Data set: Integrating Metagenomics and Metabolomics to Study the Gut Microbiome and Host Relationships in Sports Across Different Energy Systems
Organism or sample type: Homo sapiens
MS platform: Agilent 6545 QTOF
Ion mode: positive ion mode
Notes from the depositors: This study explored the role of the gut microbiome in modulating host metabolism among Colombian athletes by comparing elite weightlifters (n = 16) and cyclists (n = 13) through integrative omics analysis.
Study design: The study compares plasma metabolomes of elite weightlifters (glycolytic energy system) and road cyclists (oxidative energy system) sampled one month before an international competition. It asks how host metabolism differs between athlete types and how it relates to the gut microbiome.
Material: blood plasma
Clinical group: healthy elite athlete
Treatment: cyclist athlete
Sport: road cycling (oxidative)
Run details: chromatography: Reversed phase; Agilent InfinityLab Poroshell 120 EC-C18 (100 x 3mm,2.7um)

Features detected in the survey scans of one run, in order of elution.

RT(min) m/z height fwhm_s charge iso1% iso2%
17.77 921.458 2.4e3 32 - - -
17.77 722.543 2.2e3 7 - - -
17.77 848.769 1.9e3 6 - - -
17.77 864.523 1.7e3 4 - - -
17.78 778.578 3.8e3 17 - - -
17.78 850.564 3.1e3 19 1 63 -
17.78 735.603 2.5e3 8 - - -
17.78 279.094 2.1e3 15 - - -
17.78 147.066 2.0e3 11 - - -
17.80 764.555 5.7e3 17 1 62 -
17.80 823.540 5.4e3 32 - - -
17.80 872.541 5.4e3 23 - - -
17.80 747.604 4.3e3 18 - - -
17.80 1004.285 4.0e3 21 - - -
17.80 814.684 3.4e3 201 - - -
17.80 824.613 3.3e3 61 1 60 -
17.80 876.570 2.6e3 17 - - -
17.80 708.545 2.6e3 20 - - -
17.80 716.561 2.1e3 17 - - -
17.80 121.072 1.6e3 11 - - -
17.82 754.539 5.0e3 64 1 73 -
17.82 889.526 3.4e3 36 - - -
17.82 753.577 3.1e3 15 - - -
17.82 728.521 3.0e3 32 - - -
17.82 775.595 2.7e3 11 - - -
17.82 253.253 2.4e3 5 - - -
17.82 823.607 2.4e3 13 - - -
17.82 753.511 2.4e3 6 - - -
17.82 865.512 2.2e3 16 - - -
17.82 707.589 2.1e3 8 - - -
17.82 828.607 1.9e3 27 - - -
17.82 846.638 1.9e3 4 - - -
17.83 820.582 6.8e3 37 1 57 -
17.83 312.326 5.7e3 6 - - -
17.83 740.559 2.5e3 23 - - -
17.83 742.676 2.4e3 9 - - -
17.83 840.631 2.2e3 14 - - -
17.83 796.735 2.1e3 11 - - -
17.85 757.620 7.0e3 66 - - -
17.85 281.248 5.5e3 9 - - -
17.85 846.540 3.4e3 18 1 66 -
17.85 728.573 2.4e3 5 - - -
17.85 682.636 2.0e3 7 - - -
17.85 793.673 1.9e3 8 - - -
17.86 800.541 3.5e3 58 - - -
17.86 637.466 3.5e3 6 2 63 -
17.86 923.496 3.4e3 25 1 83 -
17.86 776.566 2.6e3 9 - - -
17.86 899.501 2.4e3 7 - - -
17.86 717.585 2.3e3 37 - - -
17.86 62.929 2.3e3 27 - - -
17.86 802.671 2.2e3 29 - - -
17.86 830.689 2.0e3 10 - - -
17.86 736.568 2.0e3 9 - - -
17.88 59.050 6.1e3 24 - - -
17.88 799.668 3.6e3 106 - - -
17.88 856.715 3.3e3 162 - - -
17.88 774.639 3.3e3 10 1 72 -
17.88 446.121 2.7e3 15 - - -
17.88 722.588 2.3e3 15 - - -
17.90 773.622 4.7e3 15 - - -
17.90 702.214 4.3e3 9 1 72 85
17.90 952.483 2.9e3 15 - - -
17.90 796.701 2.6e3 10 - - -
17.90 800.576 2.0e3 13 - - -
17.90 743.656 1.8e3 5 - - -
17.91 799.543 6.3e3 31 - - -
17.91 890.523 3.9e3 20 - - -
17.91 800.034 3.3e3 17 - - -
17.91 797.653 3.2e3 7 - - -
17.91 177.112 2.4e3 19 - - -
17.91 716.548 2.0e3 9 - - -
17.93 888.518 5.7e3 17 - - -
17.93 812.033 2.6e3 17 - - -
17.93 813.044 2.4e3 20 2 145 -
17.93 1010.432 2.3e3 12 - - -
17.93 800.612 2.3e3 12 - - -
17.93 485.358 2.1e3 20 - - -
17.93 707.577 1.8e3 12 - - -
17.95 133.086 3.8e3 33 - - -
17.95 109.101 2.6e3 14 - - -
17.95 874.501 2.3e3 10 - - -
17.95 91.940 1.9e3 6 - - -
17.95 1036.437 1.6e3 7 - - -
17.95 542.426 1.6e3 12 - - -
17.96 84.946 6.0e3 20 - - -
17.96 250.863 5.7e3 12 - - -
17.96 615.456 5.5e3 7 2 45 -
17.96 98.982 5.1e3 26 - - -
17.96 59.930 4.8e3 17 - - -
17.96 1032.428 3.1e3 10 - - -
17.96 715.574 2.8e3 16 - - -
17.96 801.043 2.6e3 13 2 98 -
17.96 904.520 2.5e3 11 - - -
17.96 1034.428 2.4e3 14 - - -
17.96 733.615 2.0e3 12 - - -
17.96 984.421 1.6e3 19 - - -
17.98 887.505 4.7e3 16 - - -
17.98 118.967 4.1e3 24 - - -
17.98 799.030 3.3e3 17 - - -
